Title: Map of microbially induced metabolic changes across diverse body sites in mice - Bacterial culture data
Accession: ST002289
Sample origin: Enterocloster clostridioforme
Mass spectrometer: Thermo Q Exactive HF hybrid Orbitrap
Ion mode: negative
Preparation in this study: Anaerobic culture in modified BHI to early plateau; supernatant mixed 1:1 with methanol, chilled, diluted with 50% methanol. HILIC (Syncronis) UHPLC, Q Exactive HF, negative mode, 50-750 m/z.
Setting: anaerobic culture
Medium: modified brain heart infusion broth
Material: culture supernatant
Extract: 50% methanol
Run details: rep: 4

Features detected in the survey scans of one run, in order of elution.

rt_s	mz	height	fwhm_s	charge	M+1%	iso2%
356	356.145	8.4e4	5	1	14	-
356	374.207	4.8e4	24	1	23	-
356	94.995	1.9e4	4	-	-	-
356	124.001	1.5e4	29	-	-	-
356	154.995	1.3e4	34	-	-	-
356	413.202	1.2e4	4	-	-	-
356	430.027	3.9e4	25	-	-	-
356	170.870	1.4e4	19	-	-	-
356	538.359	1.1e4	5	-	-	-
356	399.187	1.0e4	8	-	-	-
357	439.218	2.3e4	5	1	21	-
357	634.268	1.8e4	3	-	-	-
357	207.918	1.0e4	26	-	-	-
357	92.920	9.8e3	26	-	-	-
358	334.150	8.8e4	5	1	16	-
358	180.899	8.2e4	26	-	-	-
358	285.111	2.7e4	5	-	-	-
358	339.166	2.6e4	5	1	19	-
358	182.896	2.4e4	24	-	-	-
358	215.066	2.1e4	5	-	-	-
358	342.129	1.5e4	5	-	-	-
358	498.015	1.3e4	20	-	-	-
358	256.935	1.1e4	23	-	-	-
359	116.928	7.5e4	19	-	-	-
359	240.910	2.8e4	24	-	-	-
359	482.260	1.5e4	5	-	-	-
359	243.097	1.5e4	7	-	-	-
359	215.032	1.3e4	8	-	-	-
359	347.032	1.1e4	6	-	-	-
359	516.181	3.7e4	6	1	21	-
359	262.092	2.9e4	5	-	-	-
359	362.134	2.1e4	4	-	-	-
359	144.959	1.1e4	28	-	-	-
360	129.019	7.0e4	5	-	-	-
360	228.062	5.0e4	5	1	10	-
360	173.008	4.2e4	5	-	-	-
360	463.179	3.3e4	4	1	19	-
360	85.029	2.0e4	5	-	-	-
360	194.990	1.6e4	5	-	-	-
360	264.071	1.6e4	10	-	-	-
361	136.909	3.8e4	25	-	-	-
361	314.134	3.0e4	5	-	-	-
361	129.016	2.3e4	19	-	-	-
361	186.113	2.0e4	11	-	-	-
361	112.963	1.3e4	17	-	-	-
361	138.906	1.1e4	26	-	-	-
361	193.017	1.1e4	8	-	-	-
361	413.275	1.1e4	10	-	-	-
362	327.129	8.9e4	5	1	13	-
362	229.118	5.2e4	6	1	10	-
362	465.158	2.1e4	5	-	-	-
362	269.086	1.5e4	8	-	-	-
362	296.124	1.0e4	9	-	-	-
362	331.106	9.3e4	14	-	-	-
362	336.857	4.0e4	20	-	-	-
362	296.064	1.5e4	33	-	-	-
362	493.262	1.5e4	5	-	-	-
362	360.122	1.3e4	5	-	-	-
362	277.154	1.1e4	4	-	-	-
363	404.144	1.8e4	4	-	-	-
363	123.911	1.4e4	6	-	-	-
363	259.056	1.3e4	8	-	-	-
363	387.285	1.2e4	3	-	-	-
364	355.161	4.5e4	6	1	20	-
364	553.121	3.0e4	5	1	19	-
365	314.207	8.5e4	5	1	14	-
365	147.941	2.1e4	25	-	-	-
365	454.194	1.5e4	4	-	-	-
365	100.953	1.2e4	27	-	-	-
365	491.153	6.6e4	5	1	21	-
365	360.194	4.5e4	5	1	16	-
365	543.166	2.9e4	5	1	22	-
365	185.949	2.0e4	5	-	-	-
365	559.140	1.8e4	5	-	-	-
365	98.906	1.6e4	16	-	-	-
366	295.126	6.6e4	4	1	12	-
366	306.093	2.9e4	18	-	-	-
366	253.082	2.5e4	14	-	-	-
366	468.244	1.9e4	4	1	27	-
366	311.100	1.7e4	4	-	-	-
366	259.128	1.6e4	13	-	-	-
366	201.037	1.3e4	16	-	-	-
366	327.063	1.2e4	4	-	-	-
366	207.930	1.1e4	28	-	-	-
367	235.925	6.1e4	52	-	-	-
367	369.176	5.2e4	4	1	17	-
367	378.126	2.9e4	5	1	18	-
367	299.097	2.4e4	5	-	-	-
367	172.985	1.4e4	13	-	-	-
367	394.100	1.4e4	4	-	-	-
367	399.186	1.3e4	6	-	-	-
367	396.212	1.0e4	4	-	-	-
368	144.943	6.8e4	25	-	-	-
368	388.116	3.1e4	4	-	-	-
368	362.134	1.7e4	4	-	-	-
368	392.217	1.1e4	4	-	-	-
368	150.055	3.9e4	14	-	-	-
368	274.888	2.2e4	14	-	-	-
368	571.272	1.5e4	7	-	-	-
369	414.064	3.9e4	16	-	-	-
369	92.007	9.8e3	39	-	-	-
370	229.045	4.9e4	5	-	-	-
370	162.066	2.7e4	39	-	-	-
370	242.077	2.4e4	7	-	-	-
370	118.930	1.6e4	12	-	-	-
370	472.831	1.1e4	11	-	-	-
370	404.844	1.0e4	22	-	-	-
370	358.849	1.0e4	11	-	-	-
370	207.050	9.8e3	61	-	-	-
371	391.172	2.3e4	4	-	-	-
371	166.050	1.2e4	15	-	-	-
371	459.153	6.6e4	4	1	16	-
371	113.008	4.6e4	4	-	-	-
371	352.161	2.6e4	4	-	-	-
371	481.135	1.8e4	4	-	-	-
371	382.194	1.1e4	6	-	-	-
371	365.138	1.0e4	3	-	-	-
371	396.187	1.0e4	4	-	-	-
372	191.928	3.4e4	31	-	-	-
372	112.976	1.4e4	4	-	-	-
372	303.133	1.2e4	4	-	-	-
372	342.129	9.8e3	4	-	-	-
373	342.875	6.4e4	33	-	-	-
373	295.126	6.1e4	5	-	-	-
373	129.975	2.9e4	32	-	-	-
373	273.071	2.1e4	6	-	-	-
373	426.836	1.7e4	11	-	-	-
373	215.139	1.0e4	4	-	-	-
373	112.963	7.0e4	2	-	-	-
373	113.007	6.4e4	5	-	-	-
373	253.043	5.1e4	5	-	-	-
373	396.137	3.2e4	4	-	-	-
373	299.917	3.0e4	35	-	-	-
373	350.131	1.9e4	4	-	-	-
373	358.179	1.8e4	20	-	-	-
373	408.210	1.8e4	12	-	-	-
373	321.030	1.7e4	6	-	-	-
373	363.113	1.6e4	5	-	-	-
373	303.061	1.3e4	5	-	-	-
373	112.975	1.3e4	6	-	-	-
373	295.053	1.1e4	7	-	-	-
374	113.008	6.0e4	3	-	-	-
374	283.118	4.6e4	4	1	16	-
374	267.091	2.8e4	5	-	-	-
374	394.194	2.6e4	27	1	20	-
374	329.124	1.4e4	3	-	-	-
374	399.259	1.1e4	5	-	-	-
374	316.873	1.0e4	30	-	-	-
375	151.996	3.3e4	32	-	-	-
375	112.976	1.2e4	6	-	-	-
375	123.911	3.5e4	12	-	-	-
375	112.964	2.1e4	4	-	-	-
376	634.322	3.2e4	7	-	-	-
376	543.166	1.4e4	7	-	-	-
376	243.061	1.2e4	4	-	-	-
376	112.665	1.0e4	3	-	-	-
376	494.823	1.0e4	17	-	-	-
376	702.309	1.0e4	6	-	-	-
376	273.123	1.0e4	3	-	-	-
377	100.933	1.2e4	7	-	-	-
377	113.008	6.0e4	3	-	-	-
377	112.975	2.3e4	4	-	-	-
377	179.879	1.3e4	16	-	-	-
377	194.891	1.3e4	15	-	-	-
378	121.912	8.8e4	17	-	-	-
378	112.963	7.2e4	4	-	-	-
378	123.911	3.2e4	4	-	-	-
378	362.134	1.3e4	3	-	-	-
378	425.202	1.2e4	6	-	-	-
378	234.831	1.2e4	8	-	-	-
378	190.841	1.0e4	9	-	-	-
379	84.990	9.2e4	30	-	-	-
379	314.134	3.0e4	5	-	-	-
379	112.975	2.5e4	3	-	-	-
379	260.915	2.1e4	3	-	-	-
380	292.985	3.9e4	25	-	-	-
380	182.873	3.7e4	31	-	-	-
380	614.824	3.4e4	14	-	-	-
380	224.998	2.9e4	28	-	-	-
380	490.272	1.8e4	4	-	-	-
380	152.977	1.7e4	27	-	-	-
380	344.217	1.5e4	4	-	-	-
380	427.181	1.1e4	5	-	-	-
380	113.009	4.0e4	3	-	-	-
380	235.119	2.8e4	5	-	-	-
380	423.944	1.9e4	8	-	-	-
380	316.165	1.8e4	4	-	-	-
380	300.118	1.2e4	4	-	-	-
380	564.933	1.1e4	9	-	-	-
381	113.989	3.3e4	9	-	-	-
381	248.886	3.0e4	10	-	-	-
381	180.927	2.0e4	5	-	-	-
381	332.999	1.2e4	7	-	-	-
382	112.975	3.6e4	4	-	-	-
382	112.977	3.4e4	5	-	-	-
382	355.957	2.8e4	25	-	-	-
382	88.040	1.1e4	27	-	-	-
382	108.006	1.1e4	13	-	-	-
382	530.863	8.3e4	22	1	10	-
382	422.936	3.9e4	6	-	-	-
382	287.970	3.5e4	25	-	-	-
382	666.837	3.4e4	14	-	-	-
382	396.889	3.3e4	25	-	-	-
382	625.244	3.2e4	7	1	39	-
382	698.862	2.8e4	7	-	-	-
382	732.856	2.7e4	10	-	-	-
382	690.875	2.4e4	4	-	-	-
382	664.869	2.1e4	10	-	-	-
382	428.959	2.0e4	17	-	-	-
382	424.935	1.8e4	6	-	-	-
382	690.827	1.3e4	14	-	-	-
382	398.884	1.3e4	24	-	-	-
382	409.309	1.2e4	7	-	-	-
382	630.875	1.2e4	10	-	-	-
382	622.888	1.2e4	3	-	-	-
382	646.853	1.1e4	10	-	-	-
382	255.134	1.0e4	79	-	-	-
383	392.893	3.5e4	22	-	-	-
383	360.972	3.2e4	24	-	-	-
383	328.902	3.1e4	27	-	-	-
383	234.100	2.0e4	6	-	-	-
383	621.846	1.9e4	19	-	-	-
383	714.836	1.8e4	3	-	-	-
383	396.893	1.5e4	16	-	-	-
383	219.983	1.5e4	16	-	-	-
383	220.964	1.2e4	25	-	-	-
383	529.135	1.1e4	4	-	-	-
383	557.256	8.2e4	6	1	28	-
383	402.905	7.1e4	20	-	-	-
383	546.837	4.3e4	26	-	-	-
383	327.905	2.1e4	25	-	-	-
383	331.001	2.0e4	12	-	-	-
383	553.859	1.8e4	19	-	-	-
383	638.862	1.7e4	7	-	-	-
383	734.824	1.7e4	13	-	-	-
383	693.231	1.6e4	6	-	-	-
383	146.908	1.6e4	20	-	-	-
383	113.307	1.4e4	9	-	-	-
383	437.163	1.4e4	6	-	-	-
383	496.946	1.3e4	17	-	-	-
383	624.033	1.3e4	6	-	-	-
383	512.876	1.2e4	7	-	-	-
383	411.866	1.2e4	3	-	-	-
383	733.358	1.1e4	6	-	-	-
383	559.918	1.0e4	7	-	-	-
384	401.910	6.1e4	20	1	34	-
384	622.840	2.3e4	19	-	-	-
384	423.944	1.9e4	14	-	-	-
384	670.039	1.1e4	13	-	-	-
385	84.990	9.5e4	12	-	-	-
385	369.176	3.5e4	6	1	27	-
385	249.032	3.1e4	10	-	-	-
385	706.849	2.8e4	7	1	21	-
385	159.868	2.7e4	2	-	-	-
385	435.892	1.3e4	14	-	-	-
385	178.050	1.0e4	9	-	-	-
385	182.976	4.6e4	21	-	-	-
385	112.978	3.9e4	2	-	-	-
385	260.915	2.1e4	11	-	-	-
385	551.281	1.7e4	6	-	-	-
385	464.876	1.2e4	16	-	-	-
385	259.128	1.2e4	6	-	-	-
386	688.830	9.0e4	21	1	14	-
386	538.879	4.7e4	17	-	-	-
386	112.993	3.9e4	13	-	-	-
386	395.892	3.1e4	23	-	-	-
386	704.803	2.8e4	19	-	-	-
386	334.924	2.4e4	21	-	-	-
386	682.811	2.2e4	21	-	-	-
386	112.665	1.6e4	7	-	-	-
386	229.118	1.4e4	6	-	-	-
386	680.843	1.2e4	17	-	-	-
386	348.118	1.2e4	4	-	-	-
386	507.905	1.2e4	4	-	-	-
386	328.906	1.1e4	4	-	-	-
386	112.695	1.0e4	14	-	-	-
387	598.850	6.3e4	17	-	-	-
387	112.975	3.0e4	9	-	-	-
387	485.871	2.1e4	19	-	-	-
387	542.244	1.5e4	4	-	-	-
387	197.949	1.2e4	2	-	-	-
387	123.911	3.1e4	4	-	-	-
387	741.846	1.5e4	10	-	-	-
388	334.918	8.8e4	21	-	-	-
388	159.869	4.3e4	3	-	-	-
388	265.936	4.0e4	23	-	-	-
388	636.816	3.8e4	20	-	-	-
388	352.085	3.2e4	32	-	-	-
388	113.989	3.1e4	11	-	-	-
388	491.931	1.4e4	20	-	-	-
388	478.850	5.0e4	27	-	-	-
388	486.866	3.5e4	21	-	-	-
388	324.906	2.7e4	27	-	-	-
388	266.937	1.9e4	23	-	-	-
388	748.830	1.4e4	7	-	-	-
388	462.181	1.3e4	23	-	-	-
388	436.165	1.2e4	9	-	-	-
388	371.931	1.2e4	14	-	-	-
388	391.207	1.0e4	6	-	-	-
388	376.946	1.0e4	15	-	-	-
388	449.163	1.0e4	8	-	-	-
389	554.853	2.9e4	19	-	-	-
389	534.064	2.8e4	23	-	-	-
389	181.017	2.0e4	17	-	-	-
389	352.161	1.8e4	3	-	-	-
389	212.064	1.4e4	4	-	-	-
389	144.077	1.3e4	4	-	-	-
389	570.827	1.2e4	12	-	-	-
389	130.963	1.1e4	11	-	-	-
390	266.931	7.7e4	21	-	-	-
390	94.980	4.6e4	4	-	-	-
390	568.829	3.9e4	21	-	-	-
390	306.156	2.3e4	4	-	-	-
390	427.181	2.2e4	4	-	-	-
390	426.836	1.5e4	12	-	-	-
390	162.967	1.4e4	5	-	-	-
390	342.129	1.4e4	4	-	-	-
390	502.840	1.0e4	6	-	-	-
390	112.977	3.1e4	8	-	-	-
390	432.855	2.6e4	15	-	-	-
390	501.030	2.2e4	5	-	-	-
390	256.919	2.1e4	33	-	-	-
390	198.944	1.9e4	19	-	-	-
390	249.804	1.9e4	27	-	-	-
390	517.004	1.3e4	4	-	-	-
390	165.902	1.2e4	13	-	-	-
390	330.897	1.2e4	15	-	-	-
390	400.086	1.2e4	17	-	-	-
390	234.831	1.1e4	14	-	-	-
390	449.017	1.1e4	6	-	-	-
390	467.080	9.8e3	6	-	-	-
391	113.007	6.2e4	4	-	-	-
391	365.056	5.2e4	6	-	-	-
391	112.993	2.4e4	3	-	-	-
391	185.056	1.9e4	7	-	-	-
391	319.051	1.5e4	5	-	-	-
391	569.017	1.4e4	6	-	-	-
391	381.030	1.1e4	4	-	-	-
391	251.802	1.1e4	8	-	-	-
391	399.090	1.0e4	14	-	-	-
391	584.991	1.0e4	3	-	-	-
392	112.995	2.8e4	11	-	-	-
392	368.178	2.2e4	13	-	-	-
392	180.927	1.6e4	4	-	-	-
392	698.785	1.0e4	13	-	-	-
392	693.320	9.9e3	8	-	-	-
392	300.191	7.0e4	13	1	18	-
392	433.043	3.6e4	6	-	-	-
392	248.887	2.0e4	4	-	-	-
392	313.043	1.2e4	6	-	-	-
393	466.077	6.3e4	26	1	15	-
393	192.928	3.7e4	6	-	-	-
393	625.332	2.4e4	12	1	38	-
393	556.046	1.7e4	21	-	-	-
393	146.908	1.0e4	6	-	-	-
393	420.072	3.3e4	26	-	-	-
393	488.059	2.9e4	25	-	-	-
393	355.161	2.9e4	4	-	-	-
393	367.905	1.8e4	25	-	-	-
393	274.888	1.3e4	11	-	-	-
393	179.879	1.3e4	8	-	-	-
393	420.139	1.2e4	4	-	-	-
393	494.823	1.2e4	13	-	-	-
393	572.020	1.1e4	9	-	-	-
394	500.842	4.1e4	13	-	-	-
394	112.978	3.5e4	8	-	-	-
394	482.051	2.5e4	10	-	-	-
394	226.799	2.0e4	11	-	-	-
394	249.031	1.8e4	5	-	-	-
394	550.038	1.4e4	13	-	-	-
394	190.841	1.3e4	8	-	-	-
394	562.811	1.1e4	26	-	-	-
395	112.977	2.3e4	6	-	-	-
395	84.990	9.1e4	6	-	-	-
395	123.911	3.2e4	4	-	-	-
395	112.975	2.3e4	4	-	-	-
395	278.074	1.4e4	3	-	-	-
395	194.891	1.4e4	14	-	-	-
395	212.920	1.3e4	13	-	-	-
395	542.244	1.3e4	4	-	-	-
396	331.106	5.3e4	4	-	-	-
396	213.123	3.8e4	7	-	-	-
396	399.093	2.5e4	30	-	-	-
396	268.176	2.5e4	6	-	-	-
396	256.093	2.4e4	6	-	-	-
396	314.182	1.5e4	4	-	-	-
396	281.110	1.4e4	4	-	-	-
396	259.918	1.2e4	13	-	-	-
396	98.906	1.2e4	11	-	-	-
396	624.033	1.1e4	5	-	-	-
397	418.879	2.9e4	21	-	-	-
397	350.892	2.8e4	21	-	-	-
397	364.868	1.9e4	12	-	-	-
397	282.905	1.7e4	11	-	-	-
397	389.145	1.5e4	3	-	-	-
397	180.927	1.4e4	6	-	-	-
397	618.025	1.2e4	16	-	-	-
398	442.892	9.4e4	2	-	-	-
398	458.866	8.7e4	2	-	-	-
398	510.879	5.6e4	2	-	-	-
